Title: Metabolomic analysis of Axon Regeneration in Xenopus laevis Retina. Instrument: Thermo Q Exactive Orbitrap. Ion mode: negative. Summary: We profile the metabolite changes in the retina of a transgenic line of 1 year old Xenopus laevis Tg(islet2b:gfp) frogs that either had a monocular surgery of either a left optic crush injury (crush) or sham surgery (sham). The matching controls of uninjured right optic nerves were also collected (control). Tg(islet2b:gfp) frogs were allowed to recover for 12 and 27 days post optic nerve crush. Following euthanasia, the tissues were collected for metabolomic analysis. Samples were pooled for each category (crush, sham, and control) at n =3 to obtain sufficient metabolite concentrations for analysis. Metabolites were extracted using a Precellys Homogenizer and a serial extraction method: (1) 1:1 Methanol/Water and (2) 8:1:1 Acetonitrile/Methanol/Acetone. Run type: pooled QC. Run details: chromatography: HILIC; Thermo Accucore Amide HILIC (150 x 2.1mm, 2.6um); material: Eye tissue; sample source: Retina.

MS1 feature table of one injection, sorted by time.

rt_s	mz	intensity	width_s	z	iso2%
29	318.0870	7.2e3	10	-	-
29	321.1027	6.5e3	15	-	-
29	88.0027	6.4e3	9	-	-
29	188.8606	4.7e3	10	-	-
29	168.8746	4.3e3	5	-	-
29	300.9389	4.3e3	22	-	-
29	224.0769	4.0e3	32	-	-
30	146.9376	8.1e4	7	-	-
30	248.9603	7.8e4	6	-	-
30	128.9584	6.2e4	7	-	-
30	172.8670	6.1e4	7	-	-
30	146.9649	5.5e4	5	-	-
30	207.8362	3.6e4	7	-	-
30	182.8959	3.2e4	8	-	-
30	316.9478	3.2e4	7	-	-
30	258.9158	3.0e4	7	-	-
30	179.9020	2.8e4	7	-	-
30	136.9087	2.7e4	6	-	-
30	336.8588	2.7e4	7	-	-
30	135.9699	2.6e4	17	-	-
30	339.1998	2.2e4	7	-	-
30	335.8619	2.2e4	5	-	-
30	188.9324	1.9e4	7	-	-
30	145.9407	1.9e4	7	-	-
30	126.8798	1.8e4	7	-	-
30	264.9344	1.7e4	6	-	-
30	326.8298	1.7e4	9	-	-
30	119.9458	1.6e4	7	-	-
30	170.9433	1.6e4	5	-	-
30	384.9354	1.6e4	7	-	-
30	196.9463	1.6e4	8	-	-
30	255.8219	1.5e4	6	-	-
30	325.8331	1.4e4	7	-	-
30	238.9314	1.4e4	5	-	-
30	128.8769	1.4e4	6	-	-
30	161.8414	1.3e4	5	-	-
30	226.8008	1.3e4	6	-	-
30	257.9189	1.3e4	6	-	-
30	231.9313	1.3e4	7	-	-
30	332.9219	1.2e4	5	-	-
